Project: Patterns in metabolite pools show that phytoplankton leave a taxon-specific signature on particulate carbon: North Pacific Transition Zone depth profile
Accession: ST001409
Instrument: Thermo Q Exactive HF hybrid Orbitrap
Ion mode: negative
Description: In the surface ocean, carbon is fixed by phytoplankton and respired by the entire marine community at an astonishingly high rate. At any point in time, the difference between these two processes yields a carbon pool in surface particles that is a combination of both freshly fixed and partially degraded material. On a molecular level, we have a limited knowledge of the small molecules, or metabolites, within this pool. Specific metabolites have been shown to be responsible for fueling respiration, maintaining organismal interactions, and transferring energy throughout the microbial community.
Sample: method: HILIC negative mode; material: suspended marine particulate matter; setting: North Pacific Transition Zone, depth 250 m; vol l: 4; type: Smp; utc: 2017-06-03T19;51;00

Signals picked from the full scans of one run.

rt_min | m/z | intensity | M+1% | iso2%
12.68 | 159.067 | 9.1e4 | - | -
12.73 | 81.045 | 1.4e5 | - | -
12.73 | 122.035 | 1.1e5 | - | -
12.73 | 226.055 | 9.6e4 | - | -
12.74 | 227.557 | 1.8e5 | - | -
12.77 | 61.027 | 2.0e5 | - | -
12.77 | 85.028 | 9.3e4 | - | -
12.79 | 87.008 | 2.1e5 | - | -
12.79 | 61.036 | 1.7e5 | - | -
12.82 | 91.029 | 3.0e5 | - | -
12.82 | 120.056 | 1.7e5 | - | -
12.82 | 135.944 | 1.6e5 | - | -
12.82 | 148.051 | 1.4e5 | - | -
12.83 | 60.974 | 1.6e5 | - | -
12.83 | 256.947 | 1.3e5 | - | -
12.85 | 133.984 | 2.3e5 | - | -
12.85 | 215.781 | 9.0e4 | - | -
12.88 | 350.868 | 1.3e5 | - | -
12.89 | 133.051 | 1.3e5 | - | -
12.89 | 105.045 | 1.2e5 | - | -
12.89 | 213.784 | 1.0e5 | - | -
12.89 | 130.040 | 7.4e4 | - | -
12.91 | 112.922 | 1.9e5 | - | -
12.91 | 86.024 | 1.5e5 | - | -
12.91 | 82.029 | 1.2e5 | - | -
12.91 | 98.024 | 1.1e5 | - | -
12.94 | 138.019 | 1.1e5 | - | -
12.96 | 167.057 | 9.3e4 | - | -
12.97 | 227.559 | 1.9e5 | - | -
12.97 | 117.018 | 1.2e5 | - | -
12.99 | 61.003 | 2.9e5 | - | -
12.99 | 60.978 | 1.2e5 | - | -
13.00 | 64.000 | 1.5e5 | - | -
13.02 | 145.051 | 3.8e5 | - | -
13.02 | 134.035 | 2.0e5 | - | -
13.02 | 192.972 | 1.8e5 | - | -
13.02 | 123.055 | 1.7e5 | - | -
13.02 | 157.051 | 1.3e5 | - | -
13.02 | 121.051 | 1.1e5 | - | -
13.02 | 133.051 | 1.0e5 | - | -
13.02 | 118.903 | 9.1e4 | - | -
13.03 | 88.003 | 1.1e5 | - | -
13.05 | 134.894 | 1.5e5 | - | -
13.05 | 95.024 | 1.0e5 | - | -
13.06 | 213.073 | 1.1e5 | - | -
13.06 | 302.035 | 8.0e4 | - | -
13.08 | 60.974 | 1.6e5 | - | -
13.08 | 124.051 | 1.1e5 | - | -
13.09 | 116.906 | 1.3e5 | - | -
13.09 | 213.784 | 1.2e5 | - | -
13.12 | 206.952 | 1.6e5 | - | -
13.12 | 82.040 | 1.4e5 | - | -
13.12 | 86.024 | 1.3e5 | - | -
13.17 | 61.027 | 3.2e5 | - | -
13.19 | 98.024 | 1.2e5 | - | -
13.20 | 138.019 | 1.1e5 | - | -
13.20 | 237.125 | 1.0e5 | - | -
13.22 | 60.957 | 2.5e5 | - | -
13.23 | 98.973 | 2.4e5 | - | -
13.23 | 61.007 | 1.8e5 | - | -
13.25 | 77.054 | 3.6e5 | - | -
13.25 | 129.055 | 1.8e5 | - | -
13.26 | 132.056 | 3.8e5 | - | -
13.26 | 170.996 | 1.2e5 | - | -
13.28 | 61.036 | 2.8e5 | - | -
13.29 | 61.027 | 2.7e5 | - | -
13.29 | 60.974 | 1.6e5 | - | -
13.29 | 256.947 | 1.5e5 | - | -
13.29 | 120.037 | 1.3e5 | - | -
13.29 | 102.027 | 1.3e5 | - | -
13.29 | 93.960 | 1.1e5 | - | -
13.31 | 86.024 | 9.5e4 | - | -
13.35 | 61.009 | 1.8e5 | - | -
13.35 | 110.925 | 1.1e5 | - | -
13.37 | 85.028 | 1.1e5 | - | -
13.38 | 61.004 | 2.1e5 | - | -
13.38 | 123.055 | 1.1e5 | - | -
13.38 | 91.039 | 9.7e4 | - | -
13.40 | 88.003 | 9.6e4 | - | -
13.41 | 350.868 | 1.5e5 | - | -
13.41 | 246.058 | 1.3e5 | - | -
13.41 | 98.024 | 1.3e5 | - | -
13.41 | 118.903 | 1.1e5 | - | -
13.43 | 159.067 | 1.0e5 | - | -
13.43 | 108.937 | 9.6e4 | - | -
13.44 | 60.980 | 1.5e5 | - | -
13.46 | 147.029 | 1.5e5 | - | -
13.46 | 157.015 | 1.2e5 | - | -
13.46 | 227.560 | 1.2e5 | - | -
13.48 | 145.051 | 3.0e5 | - | -
13.49 | 60.974 | 1.9e5 | - | -
13.52 | 148.051 | 2.3e5 | - | -
13.52 | 82.040 | 1.5e5 | - | -
13.52 | 86.024 | 1.2e5 | - | -
13.55 | 115.076 | 4.4e5 | - | -
13.55 | 85.028 | 1.1e5 | - | -
13.57 | 171.139 | 1.8e5 | - | -
13.57 | 118.903 | 9.2e4 | - | -
13.58 | 60.948 | 2.7e5 | - | -
13.58 | 105.045 | 1.6e5 | - | -
